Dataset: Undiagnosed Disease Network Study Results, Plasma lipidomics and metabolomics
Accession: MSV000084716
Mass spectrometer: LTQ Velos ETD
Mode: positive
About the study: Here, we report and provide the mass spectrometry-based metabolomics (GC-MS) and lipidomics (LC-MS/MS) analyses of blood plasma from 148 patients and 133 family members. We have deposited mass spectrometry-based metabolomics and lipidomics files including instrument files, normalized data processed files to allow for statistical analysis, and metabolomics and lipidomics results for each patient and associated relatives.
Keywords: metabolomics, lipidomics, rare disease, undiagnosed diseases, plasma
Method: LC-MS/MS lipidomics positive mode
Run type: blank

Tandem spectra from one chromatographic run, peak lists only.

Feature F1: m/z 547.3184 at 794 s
{309.126 [4.2] 343.251 [4.2] 357.292 [4.7] 361.169 [5.5] 363.297 [3.8] 374.147 [4.0] 403.326 [4.6] 405.025 [3.7] 415.046 [5.7] 417.271 [20.3] 435.196 [4.2] 447.271 [4.8] 457.272 [3.8] 459.362 [15.5] 471.081 [7.7] 473.382 [6.3] 475.168 [4.1] 487.116 [15.9] 488.168 [4.1] 489.236 [12.7] 501.345 [8.8] 503.184 [9.1] 511.457 [11.2] 512.350 [11.1] 528.630 [19.5] 529.410 [100.0] 530.344 [44.6] 538.704 [3.8]}

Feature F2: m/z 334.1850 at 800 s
{97.114 [26.4] 99.138 [16.5] 101.073 [31.6] 109.128 [14.1] 111.070 [15.6] 113.050 [27.1] 115.119 [25.8] 123.158 [9.8] 137.099 [8.1] 143.162 [6.2] 149.033 [30.6] 151.142 [6.6] 153.171 [6.6] 155.195 [6.7] 157.104 [26.5] 167.087 [15.5] 169.073 [25.1] 171.127 [32.2] 183.151 [7.4] 215.147 [17.1] 239.155 [7.9] 243.112 [6.4] 274.202 [21.7] 298.209 [13.7] 299.117 [23.1] 306.245 [10.0] 316.248 [55.9] 317.184 [100.0]}

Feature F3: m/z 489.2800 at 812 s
{255.179 [4.8] 271.140 [5.9] 299.291 [4.8] 303.253 [4.9] 317.239 [24.2] 335.274 [9.9] 357.283 [5.4] 359.227 [10.6] 375.289 [5.6] 377.145 [33.4] 385.204 [5.8] 389.329 [7.7] 401.301 [16.5] 413.260 [5.1] 415.326 [6.8] 426.449 [5.3] 427.304 [5.5] 429.112 [20.4] 431.185 [13.8] 433.389 [6.1] 443.329 [9.8] 445.445 [7.7] 453.396 [6.5] 454.354 [6.0] 471.270 [100.0] 472.315 [38.3] 478.066 [5.3] 480.822 [53.4]}

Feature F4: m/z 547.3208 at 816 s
{221.206 [4.6] 255.149 [4.5] 285.195 [5.4] 329.268 [6.6] 335.360 [4.6] 345.327 [5.3] 357.329 [4.9] 359.311 [5.0] 415.298 [9.6] 417.286 [26.9] 419.249 [6.6] 431.137 [4.7] 433.384 [5.8] 445.333 [4.9] 447.292 [8.9] 453.337 [5.4] 459.460 [14.2] 471.357 [5.4] 473.435 [8.4] 487.378 [27.9] 489.317 [18.5] 503.384 [7.8] 511.610 [9.2] 512.446 [10.5] 528.666 [26.0] 529.487 [100.0] 530.415 [57.4] 538.314 [8.5]}

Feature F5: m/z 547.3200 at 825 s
{123.125 [7.8] 297.217 [5.2] 305.194 [8.4] 347.343 [5.0] 359.268 [5.8] 373.285 [4.8] 375.384 [4.8] 379.240 [5.2] 389.277 [6.1] 415.301 [5.3] 417.271 [30.4] 447.251 [6.6] 459.350 [14.8] 470.499 [6.3] 471.439 [6.7] 473.260 [7.1] 484.477 [5.0] 487.384 [25.2] 489.374 [14.1] 501.454 [8.5] 503.253 [15.7] 511.327 [15.2] 512.382 [8.6] 515.569 [5.1] 528.795 [29.9] 529.495 [100.0] 530.371 [58.2] 539.123 [6.7]}

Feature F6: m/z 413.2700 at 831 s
{123.111 [5.3] 137.071 [3.7] 169.148 [3.8] 171.054 [7.5] 181.159 [3.8] 189.109 [3.8] 193.203 [3.9] 209.091 [4.5] 223.223 [6.8] 225.096 [6.2] 239.168 [5.7] 255.263 [6.8] 267.199 [5.8] 281.183 [5.5] 283.214 [14.1] 301.140 [100.0] 311.246 [4.5] 313.255 [27.4] 325.222 [12.9] 339.239 [8.4] 353.260 [14.5] 355.227 [5.0] 367.425 [8.1] 371.280 [4.0] 377.275 [7.6] 394.356 [9.3] 395.296 [56.5] 396.370 [9.0]}

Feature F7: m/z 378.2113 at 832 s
{97.117 [60.7] 99.057 [70.9] 101.078 [31.3] 109.143 [11.3] 111.067 [29.5] 113.099 [25.0] 115.053 [57.7] 123.155 [22.2] 141.153 [26.3] 142.160 [9.7] 143.107 [7.4] 151.125 [8.1] 157.138 [37.3] 195.232 [10.8] 231.200 [7.5] 248.200 [36.3] 250.297 [10.1] 263.243 [7.0] 290.309 [7.4] 318.280 [25.3] 320.334 [18.3] 327.311 [7.8] 336.074 [12.6] 342.386 [8.6] 343.345 [19.2] 359.418 [24.8] 360.321 [96.7] 361.201 [100.0]}

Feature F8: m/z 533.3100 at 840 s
{123.113 [7.8] 267.276 [5.2] 307.195 [5.0] 329.267 [8.1] 333.282 [9.3] 343.289 [8.4] 360.322 [5.5] 401.199 [6.3] 403.205 [18.1] 419.317 [7.0] 431.110 [7.3] 433.393 [7.1] 445.380 [20.3] 456.123 [8.3] 457.213 [7.3] 459.325 [12.0] 470.431 [5.4] 473.395 [26.7] 474.712 [9.8] 475.354 [19.1] 487.461 [5.4] 489.296 [9.7] 497.450 [11.3] 498.425 [12.7] 515.258 [100.0] 516.243 [37.2] 521.820 [18.9] 524.816 [48.1]}

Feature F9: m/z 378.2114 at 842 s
{99.118 [46.3] 111.065 [24.7] 113.152 [34.2] 115.133 [34.6] 123.045 [22.9] 125.131 [7.1] 141.103 [20.8] 142.158 [13.4] 155.170 [11.3] 157.139 [47.4] 171.195 [6.6] 195.134 [8.9] 198.971 [6.0] 231.049 [8.1] 243.129 [7.0] 248.219 [17.2] 290.288 [8.3] 306.341 [6.7] 318.206 [26.3] 327.297 [8.2] 332.248 [10.8] 334.226 [5.8] 341.957 [8.1] 343.152 [24.6] 350.424 [6.4] 359.427 [28.2] 360.260 [77.0] 361.269 [100.0]}

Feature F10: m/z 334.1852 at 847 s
{97.017 [25.3] 101.077 [30.6] 109.045 [20.8] 111.135 [11.3] 113.053 [17.5] 115.123 [27.3] 127.055 [6.2] 131.051 [7.0] 139.164 [7.3] 149.051 [12.0] 157.157 [12.3] 167.132 [16.7] 169.186 [28.9] 171.118 [21.1] 183.201 [9.1] 215.167 [15.3] 222.135 [6.8] 257.105 [9.8] 274.180 [11.3] 276.281 [7.3] 288.240 [11.5] 289.245 [5.4] 291.269 [5.5] 298.292 [10.3] 299.169 [16.3] 306.366 [6.0] 316.236 [58.4] 317.154 [100.0]}

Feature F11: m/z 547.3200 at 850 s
{177.174 [3.9] 245.247 [4.5] 259.260 [3.7] 286.184 [4.8] 305.164 [5.1] 359.269 [4.5] 363.031 [3.7] 373.344 [3.8] 375.350 [3.8] 403.367 [5.0] 417.275 [19.1] 427.298 [4.1] 435.336 [9.0] 447.380 [4.1] 459.232 [11.2] 471.409 [8.5] 473.322 [4.9] 485.399 [7.2] 487.398 [19.6] 489.323 [21.1] 501.406 [5.1] 503.185 [9.3] 505.354 [5.2] 511.406 [8.4] 512.380 [10.8] 529.334 [100.0] 530.393 [58.5] 538.651 [6.5]}

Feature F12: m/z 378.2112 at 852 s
{99.093 [77.1] 101.093 [32.1] 109.133 [17.4] 111.108 [26.3] 113.113 [26.8] 115.101 [42.9] 121.138 [9.9] 123.134 [50.8] 131.103 [9.6] 137.151 [11.6] 138.124 [10.2] 139.138 [9.7] 141.171 [29.0] 142.114 [15.0] 155.083 [21.5] 157.076 [48.8] 159.182 [9.5] 169.037 [10.9] 171.133 [18.0] 248.148 [37.0] 290.330 [11.2] 318.271 [27.6] 319.323 [10.1] 327.242 [9.4] 343.226 [19.0] 359.442 [22.4] 360.383 [100.0] 361.282 [77.5]}

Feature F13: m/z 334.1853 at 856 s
{97.115 [32.6] 99.082 [12.8] 101.080 [33.7] 109.093 [17.0] 111.070 [16.6] 113.105 [22.2] 115.118 [21.7] 121.134 [6.0] 125.084 [7.6] 127.116 [5.9] 131.074 [12.1] 141.097 [15.6] 149.103 [19.1] 155.199 [7.2] 157.206 [17.5] 163.074 [5.9] 167.006 [14.7] 169.145 [24.0] 171.191 [40.5] 190.121 [6.5] 204.237 [6.3] 215.148 [13.4] 256.941 [11.3] 274.111 [7.6] 283.060 [8.0] 288.306 [9.2] 299.213 [28.7] 317.160 [100.0]}

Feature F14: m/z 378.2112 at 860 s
{99.132 [63.6] 101.069 [25.7] 109.142 [14.0] 111.073 [21.7] 113.047 [38.9] 115.105 [55.5] 123.047 [23.5] 125.161 [8.3] 139.106 [12.4] 141.120 [25.1] 155.205 [12.3] 157.005 [45.7] 195.190 [11.0] 231.156 [13.7] 248.193 [40.2] 287.272 [9.0] 290.314 [9.8] 295.071 [10.5] 311.243 [11.0] 318.318 [22.0] 320.316 [14.4] 332.232 [10.1] 334.347 [8.7] 336.327 [8.4] 343.228 [21.9] 359.350 [12.7] 360.299 [100.0] 361.233 [91.0]}

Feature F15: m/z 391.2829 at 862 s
{97.062 [6.6] 101.105 [4.1] 111.130 [5.5] 114.094 [13.3] 115.100 [5.9] 123.107 [5.3] 137.142 [5.1] 148.962 [93.0] 150.000 [39.8] 157.119 [11.4] 167.046 [16.6] 168.104 [9.6] 171.088 [8.9] 261.199 [7.1] 262.243 [15.6] 279.197 [34.3] 280.166 [61.4] 332.280 [5.6] 333.276 [4.7] 334.243 [5.7] 346.251 [4.1] 356.426 [7.4] 357.289 [12.7] 364.398 [4.8] 373.333 [15.0] 374.300 [36.1] 375.190 [54.8] 391.280 [100.0]}

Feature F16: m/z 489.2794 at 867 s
{123.083 [5.4] 211.156 [4.5] 265.009 [5.7] 283.273 [5.2] 317.231 [15.7] 319.342 [4.8] 327.264 [30.1] 328.294 [28.2] 357.273 [6.3] 359.221 [9.9] 377.161 [43.4] 385.253 [5.1] 401.185 [11.5] 415.192 [10.9] 427.506 [4.9] 428.804 [5.0] 429.420 [19.8] 431.395 [17.7] 433.330 [9.4] 443.455 [8.1] 445.309 [12.0] 453.530 [9.2] 454.467 [10.5] 470.464 [18.6] 471.378 [100.0] 472.428 [53.2] 478.182 [5.7] 480.787 [60.3]}

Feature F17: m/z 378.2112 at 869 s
{85.120 [7.5] 97.099 [26.3] 98.993 [60.9] 101.140 [14.8] 109.106 [9.7] 111.110 [31.4] 113.148 [28.7] 115.052 [49.6] 123.087 [28.9] 125.117 [7.4] 137.163 [8.5] 141.053 [24.5] 142.115 [8.4] 153.129 [13.7] 155.189 [6.3] 157.118 [32.1] 171.077 [6.6] 195.147 [14.6] 238.126 [5.9] 248.112 [30.6] 252.205 [7.4] 289.258 [10.1] 318.251 [23.6] 320.209 [7.8] 342.160 [12.9] 343.266 [18.6] 360.248 [100.0] 361.173 [75.3]}

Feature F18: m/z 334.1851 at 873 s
{99.095 [15.2] 101.089 [25.3] 109.070 [15.9] 111.128 [10.9] 113.054 [25.3] 115.086 [19.2] 123.041 [10.8] 131.120 [7.6] 139.161 [5.4] 141.125 [7.1] 149.067 [10.8] 155.133 [10.9] 157.083 [21.5] 167.144 [16.6] 169.057 [34.9] 171.100 [32.4] 183.157 [7.7] 187.149 [6.7] 204.090 [7.8] 215.150 [12.8] 249.075 [6.2] 258.172 [5.6] 260.246 [5.6] 274.115 [11.5] 299.188 [26.6] 306.346 [7.4] 316.130 [78.4] 317.186 [100.0]}

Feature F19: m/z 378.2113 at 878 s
{97.107 [35.6] 101.101 [21.4] 109.123 [13.7] 111.131 [24.5] 113.041 [29.9] 114.113 [10.8] 115.124 [46.8] 123.112 [25.4] 141.146 [33.5] 151.112 [9.6] 155.140 [14.0] 157.130 [44.6] 159.145 [7.0] 169.187 [7.3] 171.177 [18.7] 195.161 [8.8] 231.191 [9.0] 247.247 [7.4] 248.134 [36.7] 271.249 [8.6] 290.195 [7.6] 318.221 [25.4] 319.237 [8.6] 332.332 [8.0] 342.271 [8.6] 343.330 [21.0] 360.327 [100.0] 361.271 [76.9]}

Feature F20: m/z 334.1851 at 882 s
{97.083 [21.7] 101.069 [25.1] 109.115 [16.4] 111.146 [6.5] 113.114 [19.6] 115.133 [24.4] 124.998 [5.8] 139.072 [10.2] 141.096 [9.4] 143.059 [5.6] 149.130 [13.9] 155.158 [5.6] 157.129 [20.3] 167.138 [11.7] 169.183 [26.6] 171.121 [13.7] 183.192 [5.6] 203.223 [7.8] 204.208 [6.4] 215.180 [10.9] 242.994 [5.2] 270.928 [7.6] 274.186 [25.8] 276.191 [6.8] 292.078 [6.1] 299.209 [16.6] 316.174 [63.9] 317.240 [100.0]}

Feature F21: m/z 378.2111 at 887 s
{78.994 [6.6] 95.125 [18.9] 97.134 [35.4] 99.068 [37.6] 101.073 [16.5] 111.109 [15.1] 115.030 [28.7] 123.064 [27.0] 139.092 [12.7] 141.101 [18.8] 152.897 [7.3] 155.151 [13.4] 157.092 [45.0] 159.077 [8.9] 195.082 [7.7] 248.195 [32.9] 290.273 [6.6] 317.351 [7.5] 318.255 [21.5] 319.368 [10.3] 320.328 [6.6] 327.151 [8.8] 342.171 [8.3] 343.198 [24.2] 359.310 [10.7] 360.268 [100.0] 361.266 [57.1] 378.215 [63.4]}

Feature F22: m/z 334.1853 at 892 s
{97.063 [27.7] 101.002 [41.8] 111.132 [17.7] 115.146 [29.5] 123.141 [15.1] 127.148 [7.4] 131.153 [13.7] 137.120 [7.4] 149.057 [27.8] 155.131 [16.7] 157.002 [22.2] 167.102 [18.9] 169.075 [25.5] 171.189 [44.7] 178.893 [9.3] 211.173 [6.6] 215.169 [14.8] 274.269 [10.3] 276.063 [8.3] 289.285 [6.0] 292.207 [9.5] 298.268 [6.2] 299.211 [22.8] 306.210 [6.6] 315.278 [13.0] 316.182 [73.6] 317.169 [100.0] 325.297 [6.0]}

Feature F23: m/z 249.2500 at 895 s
{118.126 [25.8] 132.125 [100.0] 187.197 [3.2] 189.229 [4.9] 191.192 [4.5] 203.154 [5.9] 207.139 [5.0] 213.267 [3.1] 221.130 [3.2] 231.192 [29.2]}

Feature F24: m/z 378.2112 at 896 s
{95.090 [19.7] 97.029 [53.5] 99.083 [43.3] 101.138 [22.3] 109.139 [10.0] 111.078 [25.5] 113.025 [29.8] 115.104 [31.5] 123.059 [20.8] 137.093 [18.1] 153.095 [10.9] 155.167 [10.4] 157.082 [38.4] 169.062 [9.8] 195.132 [9.6] 231.105 [8.7] 248.204 [32.2] 289.303 [11.1] 311.309 [11.6] 316.370 [9.5] 318.225 [29.8] 320.290 [10.0] 332.260 [8.6] 342.339 [11.0] 343.211 [19.5] 359.335 [23.3] 360.240 [100.0] 361.234 [85.4]}

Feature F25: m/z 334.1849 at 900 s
{97.107 [50.4] 99.113 [30.5] 101.121 [41.5] 111.128 [27.7] 113.133 [27.7] 115.128 [25.8] 125.111 [14.2] 131.074 [17.8] 141.082 [8.1] 149.118 [15.6] 155.097 [13.8] 157.103 [23.8] 167.151 [30.9] 169.121 [30.0] 171.084 [46.3] 187.152 [10.2] 202.258 [13.7] 204.139 [12.3] 215.097 [10.3] 229.231 [12.7] 271.205 [14.9] 274.268 [23.3] 298.154 [16.7] 299.226 [26.2] 306.144 [11.4] 316.170 [70.8] 317.110 [100.0] 334.186 [89.1]}

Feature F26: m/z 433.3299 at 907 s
{85.087 [39.2] 99.104 [13.0] 123.151 [3.7] 127.098 [55.1] 141.078 [64.8] 148.995 [27.5] 275.059 [100.0] 289.094 [93.1] 293.145 [16.4] 303.257 [4.0] 307.217 [15.0] 313.187 [6.7] 319.135 [4.8] 320.934 [8.6] 322.954 [3.4] 333.024 [3.8] 345.317 [4.0] 373.070 [10.9] 375.281 [9.9] 387.369 [3.6] 389.209 [5.5] 397.257 [6.7] 398.254 [5.2] 414.458 [6.7] 415.318 [48.0] 416.272 [44.3] 433.324 [54.9]}

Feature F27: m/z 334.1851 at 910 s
{97.136 [46.2] 98.990 [29.4] 101.052 [24.2] 109.115 [15.4] 111.141 [12.5] 113.123 [22.3] 115.005 [18.8] 123.038 [10.8] 130.966 [12.7] 141.093 [15.2] 149.036 [25.1] 155.113 [9.5] 157.123 [19.2] 167.111 [14.5] 169.133 [29.4] 171.106 [44.3] 183.166 [8.8] 201.141 [8.1] 204.161 [9.2] 215.178 [12.8] 257.223 [9.3] 271.196 [7.3] 274.182 [17.6] 276.160 [9.3] 298.149 [11.7] 299.119 [29.6] 316.213 [84.5] 317.184 [100.0]}

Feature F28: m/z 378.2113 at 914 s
{85.027 [12.0] 97.131 [41.7] 99.101 [59.0] 101.107 [23.5] 111.113 [31.0] 113.047 [29.4] 115.151 [48.6] 123.131 [38.2] 125.131 [9.1] 137.091 [10.2] 139.080 [9.6] 141.030 [31.4] 142.110 [14.7] 155.119 [13.0] 157.031 [32.9] 191.154 [9.6] 213.221 [9.3] 248.179 [35.7] 289.189 [12.7] 315.002 [10.0] 318.157 [30.5] 319.185 [17.8] 320.170 [10.0] 332.338 [14.8] 342.199 [14.6] 343.228 [26.1] 360.274 [100.0] 361.237 [74.0]}

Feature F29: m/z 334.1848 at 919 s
{97.108 [40.3] 101.134 [40.2] 109.131 [17.3] 111.045 [15.6] 113.109 [30.0] 115.086 [26.7] 123.155 [12.9] 125.114 [12.2] 139.048 [10.4] 141.114 [9.6] 149.160 [25.9] 155.151 [12.1] 157.188 [20.2] 169.149 [41.7] 171.119 [28.9] 185.048 [6.9] 215.182 [14.5] 220.088 [7.9] 272.238 [8.3] 274.112 [18.1] 276.137 [7.6] 288.187 [14.6] 289.186 [9.6] 290.279 [7.7] 292.288 [13.7] 299.291 [14.7] 316.245 [74.6] 317.168 [100.0]}

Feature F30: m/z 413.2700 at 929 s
{123.152 [7.2] 181.109 [6.3] 189.117 [8.1] 195.086 [5.7] 209.107 [11.4] 223.133 [13.5] 225.195 [6.7] 253.150 [7.2] 255.186 [9.7] 267.192 [6.3] 269.319 [7.1] 281.197 [9.5] 283.108 [21.9] 299.290 [4.8] 301.173 [100.0] 309.332 [5.6] 311.143 [6.8] 313.137 [43.6] 325.282 [20.8] 339.236 [9.2] 353.258 [13.3] 355.313 [9.2] 367.383 [8.4] 369.226 [5.1] 377.223 [7.1] 394.298 [10.0] 395.301 [61.7] 396.282 [11.7]}

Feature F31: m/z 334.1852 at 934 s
{97.118 [29.1] 99.077 [19.3] 101.134 [23.7] 109.116 [10.1] 111.148 [9.1] 131.114 [9.9] 139.133 [7.8] 141.106 [7.1] 149.125 [20.0] 155.100 [6.5] 157.118 [18.5] 165.194 [7.0] 167.153 [15.4] 169.082 [24.7] 171.133 [36.9] 187.209 [7.9] 203.199 [11.1] 215.085 [11.7] 217.201 [5.9] 257.280 [6.9] 274.181 [17.5] 275.206 [8.8] 288.278 [8.5] 290.234 [6.1] 299.162 [16.7] 306.243 [6.0] 316.234 [51.4] 317.182 [100.0]}

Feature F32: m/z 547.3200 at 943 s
{303.169 [4.9] 305.194 [4.5] 309.319 [5.1] 319.265 [5.5] 345.242 [10.5] 346.207 [9.6] 347.187 [9.4] 359.253 [5.2] 407.315 [4.6] 415.280 [5.9] 417.254 [17.0] 447.409 [6.0] 459.436 [14.7] 471.437 [5.7] 473.429 [6.0] 485.499 [6.2] 486.751 [6.3] 487.357 [19.8] 489.394 [20.0] 501.522 [5.9] 503.281 [10.3] 511.378 [8.9] 512.364 [10.9] 515.495 [6.1] 528.602 [21.2] 529.482 [100.0] 530.367 [55.3] 538.205 [5.9]}

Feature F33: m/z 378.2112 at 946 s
{97.126 [39.1] 99.071 [57.0] 101.089 [24.3] 109.087 [13.2] 111.051 [23.0] 113.075 [35.6] 115.140 [45.1] 123.029 [32.2] 125.130 [14.1] 127.117 [10.0] 131.111 [10.6] 137.021 [10.6] 141.105 [31.4] 142.125 [14.4] 157.068 [46.4] 159.142 [9.1] 231.248 [13.2] 248.259 [40.7] 290.234 [14.5] 315.104 [10.4] 318.303 [42.1] 320.317 [9.8] 327.301 [9.2] 342.335 [14.4] 343.351 [9.6] 359.383 [22.3] 360.326 [78.2] 361.192 [100.0]}

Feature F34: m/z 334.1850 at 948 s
{97.134 [24.1] 101.139 [32.1] 109.072 [13.8] 113.080 [16.4] 115.062 [22.2] 124.106 [5.1] 125.112 [9.6] 127.172 [6.8] 139.153 [7.0] 149.102 [16.5] 155.193 [6.4] 157.124 [16.3] 167.124 [20.2] 169.183 [17.1] 171.204 [13.3] 180.139 [5.8] 183.158 [6.0] 203.206 [10.5] 211.199 [5.6] 215.188 [12.2] 257.297 [6.2] 274.229 [12.0] 276.281 [5.6] 292.240 [8.6] 298.100 [6.6] 299.185 [20.3] 316.378 [76.3] 317.181 [100.0]}

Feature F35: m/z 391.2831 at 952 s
{97.099 [4.1] 99.069 [15.3] 111.077 [6.1] 113.063 [32.5] 123.102 [8.8] 127.145 [4.2] 141.047 [4.3] 148.997 [100.0] 150.054 [43.9] 157.037 [12.0] 167.077 [23.2] 168.046 [8.4] 195.170 [5.6] 261.121 [12.1] 262.149 [18.8] 279.102 [36.2] 280.237 [80.9] 329.183 [5.0] 332.128 [12.9] 333.170 [5.3] 334.342 [6.3] 341.315 [5.4] 356.399 [4.4] 357.267 [16.8] 373.197 [12.3] 374.275 [39.8] 375.232 [41.7] 384.281 [4.1]}

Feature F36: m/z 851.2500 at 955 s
{355.128 [30.8] 356.124 [19.4] 371.088 [5.8] 372.181 [15.2] 430.150 [5.9] 445.189 [10.5] 446.201 [12.4] 477.363 [6.3] 504.127 [13.2] 519.283 [9.8] 549.345 [5.7] 551.453 [9.2] 577.568 [12.2] 607.523 [10.1] 665.408 [5.6] 677.453 [6.0] 719.878 [5.7] 721.544 [18.6] 763.523 [6.2] 777.286 [5.9] 791.273 [24.2] 792.382 [7.5] 793.240 [12.9] 814.978 [20.2] 816.248 [100.0] 821.467 [5.8] 832.738 [11.3] 833.813 [26.4]}

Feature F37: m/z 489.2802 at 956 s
{109.108 [6.5] 123.165 [8.5] 313.299 [5.5] 317.191 [25.9] 319.190 [7.8] 327.307 [12.0] 328.381 [8.8] 335.185 [10.1] 357.278 [5.9] 359.308 [15.5] 377.043 [31.6] 385.367 [7.5] 389.213 [8.3] 401.350 [10.7] 427.427 [8.4] 429.446 [14.4] 431.223 [19.4] 433.353 [5.8] 443.513 [12.1] 445.367 [12.6] 447.405 [6.2] 453.345 [11.0] 454.361 [13.6] 461.416 [6.1] 470.445 [14.9] 471.367 [100.0] 472.390 [54.2] 480.955 [72.7]}

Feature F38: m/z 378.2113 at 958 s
{99.078 [47.8] 101.047 [13.9] 111.132 [32.3] 113.076 [33.0] 115.074 [42.3] 123.161 [21.3] 131.166 [7.6] 137.164 [11.1] 142.149 [8.6] 155.165 [12.5] 157.109 [49.5] 159.191 [10.6] 248.005 [45.6] 289.273 [10.5] 304.148 [6.9] 315.216 [7.0] 317.268 [10.0] 318.146 [23.1] 319.189 [11.4] 320.378 [9.8] 331.411 [6.9] 334.289 [7.6] 336.282 [9.5] 342.262 [7.3] 343.209 [24.0] 359.243 [18.5] 360.313 [100.0] 361.203 [84.5]}

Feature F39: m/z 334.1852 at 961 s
{93.053 [5.7] 97.122 [40.6] 99.085 [27.7] 101.093 [40.2] 109.092 [17.5] 111.136 [13.1] 113.138 [32.0] 115.054 [28.1] 125.153 [6.2] 149.138 [27.7] 153.182 [8.0] 155.196 [9.3] 157.060 [35.9] 169.062 [30.4] 171.180 [34.7] 183.123 [6.8] 204.234 [12.3] 241.217 [6.9] 257.225 [6.1] 271.216 [14.2] 274.271 [21.3] 276.252 [7.3] 288.323 [11.2] 289.135 [6.3] 290.208 [9.9] 299.265 [24.8] 316.312 [83.9] 317.225 [100.0]}

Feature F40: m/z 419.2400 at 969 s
{123.097 [4.5] 149.086 [20.1] 191.198 [5.7] 195.210 [5.6] 237.187 [5.5] 261.217 [11.4] 271.190 [6.2] 273.310 [4.4] 275.116 [87.4] 289.127 [9.5] 293.218 [31.2] 305.202 [6.0] 319.221 [7.9] 331.302 [11.7] 337.210 [6.6] 342.205 [5.2] 345.284 [7.2] 357.232 [7.8] 359.260 [26.8] 361.199 [10.3] 363.191 [26.8] 373.299 [11.6] 375.269 [9.0] 383.322 [18.8] 384.281 [6.5] 400.412 [13.8] 401.380 [100.0] 402.348 [29.7]}

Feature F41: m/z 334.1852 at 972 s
{97.089 [32.5] 99.109 [15.2] 109.108 [14.9] 111.134 [7.6] 113.070 [24.5] 115.112 [12.2] 121.129 [5.7] 123.095 [11.5] 124.955 [7.5] 131.085 [9.0] 141.169 [6.1] 148.959 [13.5] 157.056 [19.6] 159.125 [5.7] 167.148 [10.5] 169.106 [22.6] 171.087 [28.8] 187.130 [8.0] 189.242 [7.4] 203.254 [10.3] 215.196 [20.5] 241.242 [9.1] 257.093 [7.0] 274.241 [11.0] 288.238 [5.4] 299.092 [14.0] 316.255 [70.7] 317.164 [100.0]}

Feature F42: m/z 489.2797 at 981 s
{255.222 [4.6] 283.192 [5.0] 285.164 [6.1] 299.108 [4.9] 317.073 [16.3] 327.289 [5.2] 328.310 [8.0] 329.208 [5.3] 359.306 [12.4] 375.225 [5.8] 377.140 [31.4] 385.259 [5.3] 389.244 [5.6] 401.235 [18.4] 411.354 [4.5] 413.497 [4.9] 415.342 [7.5] 429.230 [20.9] 431.156 [21.9] 432.155 [6.2] 433.376 [6.9] 443.310 [6.6] 444.933 [11.0] 453.271 [10.3] 454.251 [6.5] 471.238 [100.0] 472.341 [38.5] 480.862 [74.8]}

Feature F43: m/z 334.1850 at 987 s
{97.115 [33.4] 99.138 [16.0] 101.085 [32.4] 109.144 [14.3] 113.141 [22.1] 115.149 [25.5] 123.141 [11.5] 124.119 [8.7] 139.057 [7.5] 143.164 [10.9] 149.063 [8.9] 157.080 [21.7] 167.189 [12.9] 169.076 [33.2] 171.145 [26.6] 187.183 [10.0] 199.199 [10.6] 204.160 [14.6] 215.200 [26.5] 242.964 [7.4] 257.147 [14.6] 274.260 [25.2] 292.211 [8.3] 298.197 [11.6] 299.332 [15.8] 315.381 [10.7] 316.267 [85.0] 317.213 [100.0]}

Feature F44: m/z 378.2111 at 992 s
{85.104 [15.4] 93.040 [6.9] 95.020 [12.2] 97.133 [36.4] 99.107 [59.7] 101.100 [19.7] 113.076 [35.1] 115.121 [38.9] 123.088 [21.9] 125.103 [11.7] 137.172 [12.1] 142.176 [15.2] 155.099 [17.4] 157.098 [39.9] 159.148 [8.2] 168.950 [6.9] 191.179 [7.6] 195.157 [14.6] 248.173 [29.1] 290.249 [13.2] 301.235 [7.4] 318.288 [23.9] 320.315 [7.9] 336.370 [7.2] 342.359 [16.8] 343.317 [24.1] 360.298 [100.0] 361.194 [85.8]}

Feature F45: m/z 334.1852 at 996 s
{97.067 [38.3] 99.125 [13.2] 101.047 [30.6] 111.042 [15.4] 113.070 [27.9] 115.104 [31.3] 123.094 [16.9] 127.076 [11.5] 131.062 [11.5] 139.134 [13.0] 149.077 [21.4] 157.108 [31.2] 167.139 [14.5] 169.099 [45.0] 171.106 [30.2] 183.165 [10.2] 187.189 [10.3] 204.118 [16.1] 215.152 [32.2] 271.216 [12.1] 274.319 [18.6] 276.111 [12.6] 298.302 [23.6] 299.094 [20.0] 306.359 [16.5] 315.291 [10.8] 316.244 [92.0] 317.233 [100.0]}

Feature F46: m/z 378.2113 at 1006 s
{83.070 [11.6] 85.088 [12.6] 95.032 [17.2] 97.039 [44.5] 99.099 [63.1] 101.115 [30.7] 111.137 [36.5] 113.124 [39.0] 115.118 [57.5] 123.133 [31.9] 137.176 [26.3] 141.144 [43.7] 155.185 [17.8] 157.084 [58.2] 171.145 [14.0] 195.095 [9.6] 231.188 [13.1] 248.135 [35.6] 289.276 [18.4] 318.242 [31.8] 319.207 [10.4] 320.266 [22.7] 333.311 [13.8] 334.287 [9.8] 342.409 [11.2] 343.240 [20.7] 360.273 [100.0] 361.205 [84.2]}

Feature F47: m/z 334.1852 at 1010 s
{97.088 [27.5] 101.136 [27.8] 113.143 [18.1] 115.129 [19.3] 121.159 [6.9] 123.135 [9.4] 127.136 [6.5] 137.143 [5.1] 141.183 [6.1] 149.059 [17.3] 150.965 [5.3] 153.138 [6.7] 157.073 [20.5] 167.162 [17.4] 169.179 [20.6] 171.189 [21.7] 204.194 [8.6] 215.266 [14.7] 271.276 [6.4] 274.223 [16.2] 288.283 [9.0] 289.108 [5.1] 290.179 [5.4] 298.349 [6.7] 299.203 [16.7] 306.335 [6.0] 316.317 [61.2] 317.174 [100.0]}

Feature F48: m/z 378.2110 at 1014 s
{99.069 [65.5] 101.104 [11.4] 109.087 [9.6] 111.122 [11.1] 113.081 [38.6] 115.121 [33.8] 123.096 [32.7] 137.177 [11.4] 141.123 [28.8] 142.153 [7.7] 147.129 [6.1] 151.175 [6.4] 155.158 [8.6] 157.167 [30.3] 171.191 [7.4] 195.206 [9.9] 230.963 [9.6] 248.251 [20.9] 290.327 [7.3] 311.227 [7.2] 315.232 [6.2] 318.171 [10.9] 319.140 [10.9] 342.286 [10.4] 343.281 [22.5] 359.366 [13.6] 360.252 [100.0] 361.248 [72.7]}

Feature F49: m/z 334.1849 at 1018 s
{93.029 [11.8] 99.060 [20.5] 101.066 [50.7] 111.150 [14.9] 113.143 [16.6] 123.060 [20.8] 131.113 [22.3] 135.156 [6.7] 139.096 [14.8] 149.052 [23.9] 151.114 [8.1] 153.007 [8.2] 155.173 [6.9] 157.140 [25.1] 167.095 [29.8] 169.206 [28.3] 204.207 [18.7] 215.206 [23.8] 256.999 [23.4] 271.309 [14.9] 274.258 [16.1] 276.283 [6.5] 288.322 [15.1] 292.307 [9.2] 298.286 [9.1] 299.191 [24.3] 316.255 [97.6] 317.183 [100.0]}

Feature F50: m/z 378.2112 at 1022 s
{99.000 [61.6] 101.117 [30.5] 113.086 [36.2] 115.059 [57.2] 123.098 [36.7] 125.142 [14.9] 137.122 [13.3] 139.025 [10.9] 141.138 [31.8] 142.128 [21.0] 151.139 [12.4] 155.108 [12.0] 156.980 [51.0] 171.156 [12.5] 231.171 [15.0] 248.206 [54.1] 276.296 [11.2] 301.234 [11.6] 315.324 [13.7] 317.361 [17.9] 318.291 [28.0] 319.326 [10.5] 320.304 [10.2] 332.303 [15.1] 342.224 [18.5] 343.221 [20.3] 360.319 [100.0] 361.279 [77.4]}

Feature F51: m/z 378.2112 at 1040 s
{97.088 [41.7] 99.113 [48.9] 109.106 [8.5] 111.152 [13.6] 113.045 [27.4] 115.067 [65.5] 125.121 [14.6] 127.157 [7.2] 129.117 [7.6] 137.109 [7.9] 139.098 [10.1] 141.065 [35.7] 142.103 [12.5] 155.175 [13.8] 157.160 [39.3] 169.194 [7.9] 191.194 [9.1] 248.138 [29.4] 290.268 [11.3] 314.361 [8.4] 316.328 [8.2] 318.328 [22.8] 332.119 [6.7] 342.371 [10.4] 343.244 [23.7] 360.278 [100.0] 361.228 [56.9] 362.988 [9.2]}
